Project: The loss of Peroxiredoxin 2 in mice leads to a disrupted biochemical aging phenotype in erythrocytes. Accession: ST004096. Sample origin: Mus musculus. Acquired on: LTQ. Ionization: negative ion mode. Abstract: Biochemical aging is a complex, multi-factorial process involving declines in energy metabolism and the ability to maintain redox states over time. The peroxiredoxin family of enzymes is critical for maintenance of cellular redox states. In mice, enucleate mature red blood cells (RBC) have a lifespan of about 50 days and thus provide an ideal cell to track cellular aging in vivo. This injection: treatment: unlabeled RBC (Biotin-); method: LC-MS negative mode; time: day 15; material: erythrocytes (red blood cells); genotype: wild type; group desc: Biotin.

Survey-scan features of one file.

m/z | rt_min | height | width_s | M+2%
372.5 | 0.04 | 1.2e3 | 5 | -
244.2 | 0.09 | 1.1e3 | 10 | -
272.4 | 0.10 | 9.8e2 | 7 | -
222.3 | 0.12 | 2.1e3 | 2 | -
286.5 | 0.16 | 1.0e3 | 9 | -
372.9 | 0.16 | 1.2e3 | 7 | -
296.5 | 0.16 | 9.8e2 | 3 | -
222.4 | 0.23 | 3.6e3 | 3 | -
111.3 | 0.24 | 3.3e3 | 4 | -
246.1 | 0.28 | 1.3e3 | 18 | -
226.3 | 0.28 | 1.2e3 | 4 | -
372.8 | 0.29 | 1.1e3 | 17 | -
315.8 | 0.32 | 1.0e3 | 3 | -
365.2 | 0.33 | 1.2e3 | 4 | -
266.4 | 0.33 | 9.8e2 | 6 | -
264.3 | 0.34 | 1.3e3 | 7 | -
332.7 | 0.34 | 1.1e3 | 3 | -
225.1 | 0.36 | 1.9e3 | 9 | -
326.7 | 0.36 | 1.1e3 | 5 | -
312.9 | 0.36 | 1.1e3 | 5 | -
120.3 | 0.37 | 4.4e3 | 21 | -
300.6 | 0.37 | 2.0e3 | 3 | -
228.2 | 0.37 | 2.0e3 | 18 | -
206.2 | 0.37 | 1.6e3 | 7 | -
329.1 | 0.37 | 1.4e3 | 7 | -
240.1 | 0.37 | 1.2e3 | 7 | -
298.3 | 0.37 | 9.8e2 | 13 | -
344.7 | 0.37 | 9.8e2 | 2 | -
244.3 | 0.38 | 1.7e3 | 9 | -
406.9 | 0.38 | 9.7e2 | 7 | -
328.7 | 0.39 | 1.2e3 | 14 | -
363.3 | 0.41 | 1.2e3 | 12 | -
287.6 | 0.41 | 1.1e3 | 7 | -
111.3 | 0.42 | 3.2e3 | 7 | -
332.6 | 0.43 | 1.2e3 | 12 | -
316.5 | 0.46 | 2.9e3 | 14 | -
216.1 | 0.46 | 1.3e3 | 10 | -
326.6 | 0.46 | 1.1e3 | 2 | -
325.1 | 0.46 | 9.9e2 | 6 | -
338.2 | 0.46 | 9.7e2 | 10 | -
266.7 | 0.49 | 1.4e3 | 4 | -
288.0 | 0.50 | 1.1e3 | 7 | -
326.9 | 0.50 | 9.8e2 | 6 | -
225.2 | 0.54 | 2.0e3 | 12 | -
242.3 | 0.54 | 1.4e3 | 5 | -
552.9 | 0.54 | 1.3e3 | 1 | -
280.4 | 0.54 | 1.3e3 | 4 | -
344.9 | 0.54 | 1.1e3 | 4 | -
805.1 | 0.55 | 3.8e3 | 2 | -
324.8 | 0.55 | 1.3e3 | 5 | -
389.0 | 0.55 | 1.1e3 | 5 | -
796.4 | 0.56 | 2.9e3 | 4 | -
170.1 | 0.56 | 2.4e3 | 5 | -
604.8 | 0.56 | 2.4e3 | 2 | -
474.1 | 0.56 | 1.4e3 | 4 | -
220.4 | 0.56 | 1.3e3 | 5 | -
309.0 | 0.56 | 3.5e3 | 3 | -
379.9 | 0.56 | 2.7e3 | 3 | -
286.9 | 0.56 | 1.8e3 | 9 | -
483.0 | 0.56 | 1.6e3 | 3 | -
325.1 | 0.56 | 1.0e3 | 2 | -
432.9 | 0.57 | 5.9e3 | 2 | -
716.3 | 0.57 | 3.7e3 | 2 | -
334.9 | 0.57 | 2.5e3 | 3 | -
222.6 | 0.57 | 2.2e3 | 5 | -
352.2 | 0.57 | 1.2e3 | 3 | -
370.9 | 0.58 | 1.0e4 | 2 | 12
353.0 | 0.58 | 8.1e3 | 3 | -
522.0 | 0.58 | 7.9e3 | 4 | -
275.0 | 0.58 | 5.2e3 | 3 | -
284.9 | 0.58 | 4.4e3 | 4 | -
376.7 | 0.58 | 3.5e3 | 2 | -
291.1 | 0.58 | 2.4e3 | 3 | -
422.1 | 0.58 | 2.3e3 | 3 | -
154.1 | 0.58 | 2.2e3 | 10 | -
524.9 | 0.58 | 1.5e3 | 2 | -
296.4 | 0.58 | 1.4e3 | 3 | -
556.8 | 0.58 | 1.3e3 | 2 | -
336.1 | 0.58 | 1.3e3 | 3 | -
538.4 | 0.58 | 1.1e3 | 3 | -
120.3 | 0.59 | 4.9e3 | 8 | -
247.0 | 0.59 | 2.4e3 | 3 | -
579.0 | 0.59 | 2.1e3 | 3 | -
301.0 | 0.59 | 2.1e3 | 3 | -
286.2 | 0.59 | 1.5e3 | 2 | -
216.1 | 0.59 | 1.3e3 | 4 | -
354.1 | 0.59 | 1.2e4 | 3 | -
338.1 | 0.59 | 6.0e3 | 4 | -
261.1 | 0.59 | 4.7e3 | 3 | -
436.8 | 0.59 | 3.9e3 | 3 | -
468.6 | 0.59 | 2.2e3 | 2 | -
218.1 | 0.59 | 1.8e3 | 2 | -
246.2 | 0.59 | 1.8e3 | 10 | -
250.7 | 0.59 | 1.8e3 | 4 | -
299.2 | 0.59 | 1.3e3 | 6 | -
524.1 | 0.59 | 1.2e3 | 3 | -
580.4 | 0.59 | 1.0e3 | 1 | -
289.1 | 0.60 | 1.1e4 | 3 | 12
558.5 | 0.60 | 8.9e3 | 2 | -
173.1 | 0.60 | 7.5e3 | 5 | -
